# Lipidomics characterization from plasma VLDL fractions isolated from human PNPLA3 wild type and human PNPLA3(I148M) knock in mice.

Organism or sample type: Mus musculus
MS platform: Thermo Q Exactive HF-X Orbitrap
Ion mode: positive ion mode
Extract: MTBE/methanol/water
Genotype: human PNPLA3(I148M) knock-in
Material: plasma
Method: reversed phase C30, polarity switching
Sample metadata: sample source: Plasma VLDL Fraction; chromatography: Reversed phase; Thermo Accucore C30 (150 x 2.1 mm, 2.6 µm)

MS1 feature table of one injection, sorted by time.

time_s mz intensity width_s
22 261.131 3.0e5 4
22 305.157 2.1e5 4
22 349.183 1.0e5 3
53 355.934 3.7e5 49
60 313.996 3.6e5 5
60 296.045 2.4e5 7
60 314.779 1.5e5 4
60 432.694 1.2e5 4
60 256.820 1.2e5 4
60 372.738 1.2e5 4
60 312.782 1.0e5 4
60 254.824 1.0e5 4
61 305.157 4.6e5 8
61 226.951 4.3e5 9
61 300.201 4.1e5 13
61 371.277 3.9e5 9
61 208.154 3.8e5 8
61 443.334 3.4e5 11
61 429.319 2.0e5 9
61 272.970 2.0e5 5
61 385.292 1.7e5 10
61 369.298 1.6e5 11
61 349.183 1.4e5 11
61 430.697 1.4e5 4
61 457.350 1.4e5 9
61 289.126 1.3e5 7
61 218.920 1.3e5 11
61 531.387 1.3e5 11
61 206.894 1.2e5 4
61 241.084 1.2e5 7
61 575.413 1.2e5 11
61 275.110 1.0e5 15
61 244.034 1.0e5 4
62 245.100 3.9e5 7
62 399.308 3.2e5 10
62 341.266 2.5e5 13
62 415.303 2.1e5 12
62 487.361 2.0e5 10
62 457.277 1.9e5 13
62 283.224 1.6e5 18
62 413.324 1.4e5 6
62 473.345 1.1e5 9
62 203.008 1.1e5 7
62 201.073 4.4e5 8
62 215.079 1.5e5 17
62 231.084 1.4e5 15
62 284.170 1.0e5 9
63 255.106 4.2e5 15
63 215.089 3.3e5 9
63 275.146 3.3e5 11
63 296.170 2.2e5 13
63 259.115 2.1e5 11
63 412.209 1.2e5 12
63 251.112 1.0e5 7
64 201.110 4.2e5 10
64 240.180 3.0e5 17
64 245.135 2.8e5 11
64 257.099 2.6e5 9
64 240.144 2.0e5 13
64 254.160 1.4e5 14
64 210.134 1.4e5 15
64 226.165 1.1e5 8
65 229.105 3.0e5 10
65 259.151 2.5e5 9
65 289.162 1.3e5 14
65 209.201 1.2e5 11
65 201.008 1.1e5 5
66 284.149 1.9e5 9
66 287.146 1.8e5 12
66 263.125 1.6e5 15
66 241.105 1.4e5 8
66 273.131 1.3e5 15
66 339.140 1.0e5 8
67 251.125 2.0e5 15
67 246.185 1.2e5 12
68 209.101 2.9e5 12
68 210.170 2.0e5 14
68 287.183 1.9e5 12
68 255.120 1.8e5 9
68 250.165 1.7e5 10
68 222.147 1.7e5 10
68 307.151 1.6e5 13
68 216.159 1.6e5 14
68 271.115 1.6e5 11
68 244.154 1.4e5 13
68 297.167 1.3e5 14
68 249.146 1.1e5 17
69 230.175 3.3e5 12
69 301.162 2.9e5 10
69 283.152 2.0e5 13
69 325.162 1.9e5 14
69 235.130 1.9e5 14
69 329.193 1.8e5 18
69 269.172 1.8e5 15
69 268.212 1.8e5 12
69 224.150 1.6e5 14
69 329.157 1.6e5 12
69 327.178 1.4e5 17
69 323.146 1.4e5 15
69 267.120 1.3e5 11
69 263.149 1.3e5 9
69 260.149 1.2e5 15
69 224.941 1.1e5 11
70 254.136 2.7e5 11
70 243.156 2.3e5 11
70 331.208 1.9e5 10
70 313.162 1.8e5 13
70 258.170 1.5e5 13
70 311.146 1.5e5 12
70 339.178 1.3e5 13
70 296.207 1.3e5 11
70 242.175 1.3e5 14
70 234.185 1.2e5 12
70 293.136 1.1e5 13
70 223.133 1.0e5 8
70 340.136 4.3e5 8
70 280.176 3.0e5 10
70 265.141 2.8e5 11
70 267.157 2.5e5 14
70 259.094 2.4e5 19
70 251.164 1.9e5 11
70 238.201 1.7e5 11
70 279.157 1.4e5 15
70 309.227 1.4e5 12
70 238.165 1.3e5 14
70 213.148 1.3e5 12
70 288.180 1.2e5 16
70 207.138 1.1e5 14
70 297.131 1.0e5 11
70 314.181 1.0e5 7
71 293.196 4.4e5 11
71 216.196 4.1e5 11
71 575.231 2.6e5 7
71 266.173 2.5e5 10
71 232.154 1.9e5 12
71 308.207 1.8e5 12
71 281.173 1.8e5 14
71 363.285 1.6e5 9
71 260.201 1.5e5 14
71 206.154 1.4e5 13
71 466.176 1.3e5 8
71 246.170 1.3e5 14
71 213.076 1.2e5 6
71 286.201 1.2e5 11
71 384.296 1.0e5 9
71 353.193 1.0e5 23
72 310.222 4.7e5 11
72 252.217 3.9e5 12
72 280.212 2.8e5 15
72 309.167 2.7e5 13
72 321.166 2.4e5 10
72 318.191 2.1e5 12
72 266.196 2.1e5 12
72 256.154 2.1e5 12
72 337.197 1.9e5 9
72 227.164 1.8e5 10
72 295.188 1.6e5 12
72 239.164 1.5e5 11
72 302.196 1.4e5 17
72 415.169 1.4e5 10
72 311.183 1.3e5 22
72 282.227 1.3e5 8
72 212.165 1.3e5 15
72 299.147 1.1e5 13
72 272.185 1.1e5 18
72 303.179 1.1e5 24
72 297.204 1.0e5 15
73 236.162 3.5e5 10
73 285.167 2.7e5 16
73 257.172 2.5e5 9
73 336.202 2.4e5 10
73 350.181 2.3e5 10
73 225.149 2.1e5 10
73 265.201 2.1e5 10
73 293.172 1.9e5 11
73 296.243 1.8e5 10
73 309.131 1.7e5 13
73 249.170 1.5e5 14
73 272.222 1.5e5 17
73 260.186 1.4e5 13
73 290.196 1.3e5 12
73 221.175 1.3e5 9
73 292.212 1.2e5 9
73 288.217 1.2e5 14
73 238.178 1.1e5 9
73 237.148 1.1e5 11
73 206.118 1.1e5 12
73 272.155 1.1e5 18
73 362.217 1.0e5 13
73 237.111 1.0e5 17
74 293.109 2.3e5 8
74 244.227 1.9e5 16
74 304.175 1.7e5 10
74 286.238 1.5e5 12
74 223.169 1.5e5 12
74 292.175 1.5e5 7
74 284.186 1.5e5 13
74 378.212 1.4e5 9
74 304.212 1.2e5 12
74 338.217 1.1e5 15
